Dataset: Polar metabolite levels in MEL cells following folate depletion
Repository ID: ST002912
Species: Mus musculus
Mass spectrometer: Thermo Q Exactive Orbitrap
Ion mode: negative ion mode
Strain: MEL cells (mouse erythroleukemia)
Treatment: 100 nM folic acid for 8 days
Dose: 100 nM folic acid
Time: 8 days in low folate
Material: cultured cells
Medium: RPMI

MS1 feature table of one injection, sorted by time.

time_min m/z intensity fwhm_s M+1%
3.49 239.093 2.9e4 15 -
3.49 252.074 2.7e4 88 -
3.51 183.067 4.9e5 15 8
3.51 96.978 4.3e5 186 -
3.51 139.077 4.4e4 32 -
3.51 153.067 3.6e4 67 -
3.51 168.031 3.1e4 12 -
3.51 134.865 2.9e4 48 -
3.51 257.925 2.8e4 37 -
3.54 310.903 2.5e5 10 -
3.54 370.870 2.3e5 9 22
3.54 194.940 2.1e5 13 -
3.54 145.051 1.6e5 31 -
3.54 173.958 1.5e5 13 -
3.54 292.892 1.3e5 13 -
3.54 132.930 1.1e5 66 -
3.54 392.121 1.0e5 37 -
3.54 116.935 1.0e5 108 -
3.54 192.088 9.1e4 16 -
3.54 174.955 9.0e4 12 -
3.54 233.925 9.0e4 10 -
3.54 254.907 8.4e4 10 -
3.54 234.922 6.7e4 13 -
3.54 244.906 6.4e4 133 -
3.54 125.901 5.7e4 18 -
3.54 139.976 4.1e4 149 -
3.54 256.093 3.6e4 25 -
3.54 208.065 2.9e4 23 -
3.54 132.049 2.8e4 81 -
3.54 289.094 2.7e4 10 -
3.54 169.124 2.5e4 42 -
3.56 85.030 4.5e5 32 -
3.56 281.090 7.1e4 18 -
3.56 227.141 5.8e4 48 -
3.56 290.162 4.5e4 32 -
3.56 126.987 4.5e4 10 -
3.56 126.020 4.1e4 12 -
3.56 78.967 3.5e4 67 -
3.56 81.046 3.5e4 172 -
3.56 297.281 2.9e4 26 -
3.56 212.166 2.8e4 89 -
3.58 106.041 3.4e5 15 -
3.58 132.057 2.2e5 18 -
3.58 109.041 1.7e5 22 -
3.58 143.035 8.7e4 47 -
3.58 175.062 6.2e4 28 -
3.58 133.051 5.2e4 20 -
3.58 353.067 5.0e4 10 -
3.58 289.043 4.4e4 13 -
3.58 118.041 4.4e4 18 -
3.58 124.052 4.2e4 29 -
3.58 383.061 3.4e4 12 -
3.58 139.052 3.3e4 116 -
3.58 204.034 3.0e4 28 -
3.58 210.114 2.7e4 7 -
3.61 290.064 4.2e5 18 -
3.61 255.089 2.8e5 23 -
3.61 98.025 2.2e5 22 -
3.61 311.051 9.1e4 16 -
3.61 129.024 3.4e4 41 -
3.61 267.091 2.8e4 29 -
3.61 143.916 2.7e4 28 -
3.63 263.045 2.6e5 16 11
3.63 249.050 1.8e5 13 -
3.63 231.136 3.9e4 40 -
3.63 151.052 3.5e4 114 -
3.63 265.024 3.4e4 13 -
3.63 244.048 3.3e4 13 -
3.63 112.017 3.2e4 13 -
3.63 212.021 3.2e4 20 -
3.63 401.085 2.6e4 15 -
3.66 137.036 4.3e5 22 8
3.66 148.052 1.1e5 16 -
3.66 190.049 4.2e4 12 -
3.66 82.041 3.8e4 20 -
3.66 213.514 3.8e4 25 -
3.66 342.168 3.4e4 21 -
3.68 268.047 9.0e4 20 -
3.68 291.067 5.4e4 16 -
3.68 111.057 3.8e4 54 -
3.68 127.898 3.1e4 79 -
3.68 237.150 3.0e4 48 -
3.68 170.102 3.0e4 31 -
3.71 150.056 1.4e5 16 -
3.71 105.936 7.4e4 121 -
3.71 138.056 7.1e4 26 -
3.71 116.080 3.9e4 12 -
3.71 184.062 3.3e4 41 -
3.73 96.978 4.2e5 10 -
3.73 159.067 2.9e5 13 9
3.73 213.012 7.9e4 37 -
3.73 299.150 2.8e4 31 -
3.75 191.083 1.8e5 28 -
3.75 125.036 6.1e4 31 -
3.75 804.582 2.8e4 10 -
3.78 166.052 1.6e5 18 -
3.78 177.023 1.2e5 23 -
3.78 192.034 9.4e4 37 -
3.78 83.025 3.3e4 76 -
3.78 360.890 3.1e4 95 -
3.78 225.150 3.1e4 42 -
3.80 99.009 4.1e5 20 -
3.80 239.079 6.8e4 15 -
3.80 122.025 6.7e4 150 -
3.80 144.067 6.6e4 38 -
3.80 185.046 3.0e4 19 -
3.80 261.150 2.9e4 91 -
3.80 279.125 2.8e4 38 -
3.80 120.067 2.5e4 12 -
3.83 198.955 1.5e5 220 -
3.83 320.897 6.9e4 103 -
3.83 276.932 5.1e4 172 -
3.83 234.151 2.6e4 40 -
3.85 133.992 1.5e5 18 -
3.85 275.169 3.2e4 60 -
3.85 192.104 2.7e4 63 -
3.88 116.929 3.9e5 7 -
3.88 199.062 8.4e4 42 -
3.90 228.932 9.9e4 122 -
3.90 125.901 5.4e4 13 -
3.90 146.966 4.0e4 48 -
3.90 207.088 3.9e4 35 -
3.90 309.281 3.0e4 69 -
3.93 96.978 4.4e5 10 -
3.93 185.010 1.2e5 21 -
3.93 109.942 3.9e4 214 -
3.93 198.150 2.9e4 31 -
3.93 126.020 2.8e4 13 -
3.95 370.870 1.3e5 10 -
3.95 258.922 1.1e5 197 -
3.95 233.925 8.1e4 10 -
3.95 272.126 5.3e4 48 -
3.95 206.950 4.9e4 140 -
3.95 154.015 4.4e4 37 -
3.95 297.918 3.1e4 72 -
3.95 141.056 3.1e4 108 -
3.95 211.062 2.6e4 13 -
4.02 204.067 1.4e5 25 -
4.02 125.900 5.0e4 18 -
4.02 172.098 4.4e4 60 -
4.02 310.879 2.9e4 62 -
4.02 229.145 2.6e4 31 -
4.05 96.978 4.2e5 6 -
4.05 156.952 3.5e4 139 -
4.05 261.150 3.4e4 32 -
4.05 116.044 2.6e4 21 -
4.07 129.024 4.4e4 22 -
4.07 169.124 2.6e4 12 -
4.10 262.130 4.6e4 40 -
4.10 225.089 4.1e4 50 -
4.10 162.023 3.2e4 21 -
4.12 115.040 3.8e5 34 -
4.12 75.009 2.5e5 7 -
4.15 116.929 4.1e5 22 -
4.15 245.031 1.2e5 19 -
4.15 212.003 5.1e4 23 -
4.15 339.328 3.4e4 127 -
4.17 103.999 2.6e5 123 -
4.17 180.016 3.4e4 42 -
4.19 232.925 4.5e5 6 -
4.19 188.940 2.5e5 213 -
4.19 201.089 2.2e5 38 14
4.19 194.940 1.2e5 10 -
4.19 292.892 1.1e5 12 -
4.19 150.042 8.4e4 12 -
4.19 254.907 7.0e4 23 -
4.19 187.109 6.8e4 105 -
4.19 249.064 6.2e4 18 -
4.19 462.193 5.9e4 42 -
4.19 107.037 5.8e4 25 -
4.19 217.120 5.5e4 39 -
4.19 136.992 4.3e4 15 -
4.19 179.035 3.3e4 34 -
4.19 97.041 3.1e4 61 -
4.19 121.052 2.7e4 25 -
4.19 141.067 2.6e4 32 -
4.22 298.914 1.0e5 101 -
4.22 134.973 5.2e4 184 -
4.22 256.094 5.0e4 13 -
4.22 129.031 3.6e4 35 -
4.22 95.006 3.5e4 132 -
4.22 82.030 3.0e4 31 -
4.24 272.884 3.6e4 50 -
4.24 848.606 3.3e4 26 -
4.24 148.953 2.7e4 13 -
4.24 395.391 2.7e4 38 -
4.24 313.175 2.6e4 23 -
4.24 156.031 2.6e4 13 -
4.24 337.313 2.6e4 9 -
4.27 132.013 5.1e5 7 -
4.27 179.055 3.7e5 25 -
4.27 134.061 1.3e5 26 -
4.27 220.029 4.3e4 34 -
4.27 166.037 3.1e4 12 -
4.27 138.042 3.0e4 13 -
4.29 293.136 1.1e5 19 -
4.29 314.031 7.7e4 200 -
4.29 125.901 5.9e4 16 -
4.29 381.375 4.6e4 54 -
4.29 94.956 3.7e4 165 -
4.29 185.112 3.4e4 79 -
4.29 460.332 3.3e4 133 -
4.29 220.084 3.0e4 15 -
4.29 323.151 2.9e4 51 -
4.32 96.978 4.7e5 15 -
4.32 138.988 5.3e4 210 -
4.32 280.904 3.0e4 32 -
4.34 153.020 5.6e4 18 -
4.34 265.036 4.7e4 13 -
4.34 170.102 3.4e4 15 -
4.34 220.888 3.4e4 16 -
4.34 164.036 2.8e4 22 -
4.36 189.034 4.6e5 34 -
4.36 152.535 5.5e4 44 -
4.36 307.196 4.4e4 210 -
4.36 314.137 4.0e4 54 -
4.36 258.146 3.9e4 29 -
4.36 279.140 3.5e4 18 -
4.39 155.047 1.4e5 31 -
4.39 200.003 1.2e5 19 -
4.39 124.041 5.8e4 227 -
4.39 129.015 5.0e4 48 -
4.39 397.228 4.9e4 219 -
4.39 256.060 3.6e4 36 -
4.39 141.067 3.5e4 12 -
4.39 252.074 3.3e4 12 -
4.39 137.967 2.7e4 20 -
4.39 150.002 2.7e4 44 -
4.41 136.020 1.6e5 29 -
4.41 221.094 5.4e4 22 -
4.41 262.068 4.2e4 33 -
4.41 146.083 4.2e4 45 -
4.44 240.086 2.2e5 42 -
4.44 322.078 7.2e4 46 -
4.44 99.045 3.9e4 52 -
4.44 186.078 3.3e4 44 -
4.44 129.039 3.1e4 84 -
4.44 215.129 2.6e4 9 -
4.44 82.041 2.6e4 16 -
4.46 296.101 1.1e5 20 -
4.46 220.108 8.2e4 38 -
4.46 218.093 4.7e4 26 -
4.46 207.140 3.1e4 48 -
4.49 178.073 2.8e5 19 -
4.49 224.057 6.4e4 20 -
4.49 191.030 4.1e4 28 -
4.53 277.018 3.0e5 10 12
4.53 219.015 8.2e4 124 -
4.53 177.041 6.7e4 46 -
4.53 129.024 4.8e4 28 -
4.53 192.103 3.4e4 13 -
4.53 219.101 3.4e4 19 -
4.53 197.082 2.9e4 31 -
4.53 371.976 2.8e4 29 -
4.56 146.046 3.9e5 15 -
4.56 310.903 3.5e5 12 -
4.56 370.870 3.0e5 12 -
4.56 154.948 2.5e5 4 -
4.56 292.892 2.0e5 12 -
4.56 194.940 1.9e5 13 -
4.56 173.958 1.4e5 13 -
4.56 430.837 1.3e5 12 -
4.56 233.925 1.3e5 15 -
4.56 174.955 1.1e5 12 -
4.56 254.907 1.1e5 15 -
4.56 234.922 9.7e4 12 -
4.56 244.100 9.2e4 12 -
4.56 508.814 6.9e4 12 -
4.56 392.121 6.7e4 46 -
4.56 144.103 6.4e4 20 -
4.56 176.058 4.1e4 22 -
4.56 295.183 4.0e4 180 -
4.56 257.925 3.5e4 118 -
4.56 107.934 3.3e4 58 -
4.58 135.971 4.2e5 252 -
4.58 168.054 1.0e5 15 -
4.58 279.085 7.5e4 20 -
4.58 358.065 6.0e4 13 -
4.58 501.181 5.6e4 16 -
4.58 215.013 4.3e4 97 -
4.58 92.975 3.9e4 23 -
4.58 154.960 3.1e4 142 -
4.58 215.068 3.1e4 17 -
4.58 134.895 2.9e4 41 -
4.61 134.048 2.8e5 38 -
4.61 103.999 2.7e5 81 -
4.61 152.981 7.9e4 33 -
4.61 164.058 5.4e4 19 -
4.61 88.012 4.1e4 28 -
4.61 455.161 4.1e4 22 -
4.61 116.983 4.1e4 39 -
4.61 268.083 3.8e4 32 -
4.61 227.166 3.4e4 57 -
4.61 311.151 3.0e4 16 -
4.61 95.006 2.8e4 26 -
4.63 132.057 3.0e5 10 -
4.63 182.992 1.1e5 26 -
4.63 125.900 6.5e4 33 -
4.63 139.002 5.6e4 33 -
4.63 124.052 5.2e4 84 -
4.63 172.062 4.1e4 52 -
4.63 95.012 4.0e4 74 -
4.63 86.025 4.0e4 35 -
4.63 275.169 3.5e4 13 -
4.66 106.041 3.8e5 9 -
4.66 149.046 2.0e5 33 -
4.66 389.018 1.3e5 22 -
4.66 411.043 9.7e4 25 -
4.66 222.034 8.3e4 29 -
4.66 162.013 6.6e4 32 -
4.66 185.013 6.4e4 23 -
4.66 316.951 4.3e4 29 -
4.66 215.129 4.3e4 25 -
4.66 78.967 3.6e4 15 -
4.66 220.179 3.4e4 56 -
4.66 388.022 3.2e4 13 -
4.68 107.037 2.1e5 10 -
4.68 163.063 1.5e5 9 -
4.68 145.052 1.3e5 9 -
4.68 243.013 1.2e5 32 -
4.68 148.052 1.2e5 7 -
4.68 157.052 1.1e5 13 -
4.68 121.052 1.1e5 12 -
4.68 175.062 7.8e4 14 -
4.68 136.052 7.6e4 9 -
4.68 112.052 6.6e4 25 -
4.68 202.074 5.1e4 12 -
4.68 201.078 3.6e4 23 -
4.68 168.955 2.9e4 27 -
4.70 210.987 1.6e5 23 -
4.70 515.197 6.1e4 19 -
4.70 266.953 3.8e4 17 -
4.70 193.087 3.8e4 54 -
4.70 261.150 2.9e4 30 -
4.73 71.014 4.8e5 33 -
4.73 380.020 2.1e5 19 23
4.73 288.930 1.9e5 23 -
4.73 381.033 1.6e5 22 -
4.73 301.141 9.0e4 20 -
4.73 250.979 7.0e4 27 -
4.73 395.048 6.9e4 33 -
4.73 243.052 6.4e4 22 -
4.73 113.036 6.3e4 71 -
4.73 213.125 5.1e4 48 -
4.73 235.073 4.6e4 17 -
4.73 191.029 3.8e4 13 -
4.73 219.088 3.0e4 13 -
4.73 241.109 2.9e4 6 -
4.73 310.177 2.8e4 10 -
4.75 190.008 1.7e5 23 -
4.75 90.028 1.2e5 26 -
4.75 186.041 5.8e4 22 -
4.75 94.950 3.6e4 87 -
4.75 83.025 3.6e4 19 -
4.75 297.281 2.9e4 38 -
4.78 110.976 2.5e5 22 -
4.78 190.073 2.2e5 17 -
4.78 300.988 7.2e4 17 -
4.78 259.964 6.5e4 132 -
4.78 477.054 4.9e4 23 -
4.78 738.512 3.5e4 7 -
4.78 370.957 3.4e4 20 -
4.78 74.033 3.4e4 17 -
4.78 178.994 3.3e4 23 -
4.78 174.057 3.3e4 23 -
4.78 154.960 3.2e4 45 -
4.80 287.042 2.4e5 25 16
4.80 147.067 1.0e5 41 -
4.80 127.040 5.5e4 36 -
4.80 268.237 3.3e4 12 -
4.80 159.103 3.0e4 33 -
4.80 241.182 2.8e4 17 -
4.82 96.978 4.7e5 25 -
4.82 139.976 3.8e4 84 -
4.82 320.957 2.6e4 14 -
4.85 115.004 2.6e5 26 -
4.85 281.100 1.3e5 45 -
4.85 174.091 5.6e4 7 -
4.85 151.040 3.7e4 35 -
4.85 129.031 3.6e4 55 -
4.85 341.197 3.4e4 64 -
4.85 164.002 2.9e4 9 -
4.85 235.134 2.6e4 16 -
4.87 101.025 3.4e5 116 -
4.87 147.046 2.3e5 14 14
4.87 176.104 4.7e4 17 -
4.87 132.049 3.7e4 25 -
4.87 296.991 3.4e4 14 -
4.87 225.150 3.3e4 20 -
4.87 822.584 3.2e4 23 -
4.87 126.056 3.0e4 12 -
4.87 313.005 2.6e4 13 -
4.90 156.076 1.4e5 16 -
4.90 133.014 1.1e5 29 -
4.90 125.001 9.5e4 33 -
4.90 204.065 7.6e4 16 -
4.90 214.092 5.7e4 16 -
4.90 191.108 4.6e4 185 -
4.90 191.009 3.9e4 35 -
4.90 201.114 3.6e4 58 -
